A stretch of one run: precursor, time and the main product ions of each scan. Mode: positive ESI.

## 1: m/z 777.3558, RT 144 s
strong (>30%): 287.129 777.356
medium (5-30%): 288.132 356.150 374.162 375.165
weak (<5%): 263.170 289.132 399.218 441.194 655.252

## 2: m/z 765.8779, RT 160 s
strong (>30%): 753.399 754.401
medium (5-30%): 263.172 287.130 350.205 655.250 755.404 756.409 761.363 762.360 763.367 764.371
weak (<5%): 105.103 481.223 759.349

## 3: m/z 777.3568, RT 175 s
strong (>30%): 287.130 777.356
medium (5-30%): 288.130 374.162 375.164 655.253
weak (<5%): 263.171 289.132 356.152 357.150 399.218 441.190 505.184 609.244 759.348

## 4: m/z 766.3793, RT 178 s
strong (>30%): 753.399 754.401 755.403
medium (5-30%): 263.171 287.129 350.202 374.162 737.403 756.405 761.361 762.362 763.367 764.367
weak (<5%): 86.060 105.102 481.225

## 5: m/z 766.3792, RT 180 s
strong (>30%): 753.398 754.400
medium (5-30%): 105.102 263.172 287.130 350.202 374.162 481.227 737.398 755.402 756.404 761.362 762.364 763.366 764.367
weak (<5%): 655.251 757.408 759.349

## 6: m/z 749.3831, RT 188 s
strong (>30%): 737.403 738.406
medium (5-30%): 244.165 247.177 334.209 465.231 739.409 740.412

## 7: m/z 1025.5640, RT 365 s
strong (>30%): 583.323 827.428 1025.564
medium (5-30%): 245.113 342.180 355.160 455.264 456.268 472.291 486.270 555.329 584.326 682.392 781.459 828.431
weak (<5%): 427.269 653.401 782.463

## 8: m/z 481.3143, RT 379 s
strong (>30%): 252.157
medium (5-30%): 70.065 183.148 211.143 244.129 253.160
weak (<5%): 86.096 120.080 147.076 197.129

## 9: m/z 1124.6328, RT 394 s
strong (>30%): 583.323 926.495 1124.631
medium (5-30%): 342.181 344.181 455.264 472.240 584.326 781.458 782.461 927.498
weak (<5%): 454.229 456.267 472.291 555.330 653.401 682.390 928.501

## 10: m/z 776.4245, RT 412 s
strong (>30%): 245.113 725.420 776.424
medium (5-30%): 70.064 197.129 230.113 246.117 296.196 331.161 583.323 726.422
weak (<5%): 86.096 101.071 342.180 455.266 626.351

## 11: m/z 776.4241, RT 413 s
strong (>30%): 245.113 776.423
medium (5-30%): 70.065 197.128 230.113 246.116 296.197 331.161 583.322 725.417 726.421
weak (<5%): 342.181 395.266 626.348

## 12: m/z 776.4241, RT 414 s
strong (>30%): 245.113 725.418 776.424
medium (5-30%): 70.065 197.128 230.114 246.117 296.197 331.161 342.180 395.265 455.265 583.323 626.350 726.421
weak (<5%): 355.162

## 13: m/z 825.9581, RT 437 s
strong (>30%): 227.103 344.182 725.419 825.959
medium (5-30%): 70.065 199.108 229.118 230.114 296.197 331.162 345.186 395.267 455.266 583.325 584.330 626.351 726.422 727.426

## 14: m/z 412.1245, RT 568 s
strong (>30%): 167.993 412.125
medium (5-30%): 168.996
weak (<5%): 169.989

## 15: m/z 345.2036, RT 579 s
strong (>30%): 345.203
weak (<5%): 116.070

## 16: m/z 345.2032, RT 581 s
strong (>30%): 345.203
weak (<5%): 116.071

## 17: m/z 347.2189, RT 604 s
strong (>30%): 347.219
medium (5-30%): 72.044 93.069 105.069 107.085 119.085 121.101 125.060 133.101 332.259
weak (<5%): 81.069 91.054 135.117 142.086 145.101 175.147 179.106 206.154

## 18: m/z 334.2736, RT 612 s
strong (>30%): 88.021
medium (5-30%): 119.993 122.009 167.993 294.061 334.274
weak (<5%): 85.064 89.024 99.044 224.019 318.063

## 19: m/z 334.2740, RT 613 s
strong (>30%): 88.021
medium (5-30%): 122.010 167.993 294.063 334.274
weak (<5%): 99.043 107.086 119.994 224.020

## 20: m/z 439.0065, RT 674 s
strong (>30%): 230.009 272.020 439.006
medium (5-30%): 229.000 231.015 239.039 240.048 244.025 261.980 271.011 273.023
weak (<5%): 167.993

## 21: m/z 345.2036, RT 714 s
strong (>30%): 343.224 345.203

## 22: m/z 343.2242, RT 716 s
strong (>30%): 343.224

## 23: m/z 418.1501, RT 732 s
strong (>30%): 167.993
medium (5-30%): 121.064 168.997 169.989 418.151

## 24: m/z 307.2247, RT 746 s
strong (>30%): 307.224
weak (<5%): 72.044 108.081 109.065 120.080 165.127 204.174 250.179 305.211

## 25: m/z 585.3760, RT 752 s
strong (>30%): 301.141 307.224
medium (5-30%): 302.145 308.228

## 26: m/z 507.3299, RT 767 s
strong (>30%): 507.328
medium (5-30%): 107.086 121.100 167.994
weak (<5%): 93.070 95.085 105.071 133.101 135.115 145.101 155.069

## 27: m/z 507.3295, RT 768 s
strong (>30%): 507.329
medium (5-30%): 167.994 505.330
weak (<5%): 93.069 95.085 107.086 119.085 121.101 133.101

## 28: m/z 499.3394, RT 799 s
strong (>30%): 499.339
medium (5-30%): 167.993 316.047
weak (<5%): 177.127

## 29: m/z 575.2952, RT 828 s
strong (>30%): 237.069 283.169 575.293
medium (5-30%): 121.101 167.993 175.112 219.058 284.173 332.195 339.232

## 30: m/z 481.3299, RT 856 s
strong (>30%): 481.327
medium (5-30%): 167.994
weak (<5%): 121.064

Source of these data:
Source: Burkholderia cenocepacia
Instrument: impact II
Extract: C18 SPE
Method: positive mode, impact II
Medium: M9 minimal medium
Strain: J2315
Project: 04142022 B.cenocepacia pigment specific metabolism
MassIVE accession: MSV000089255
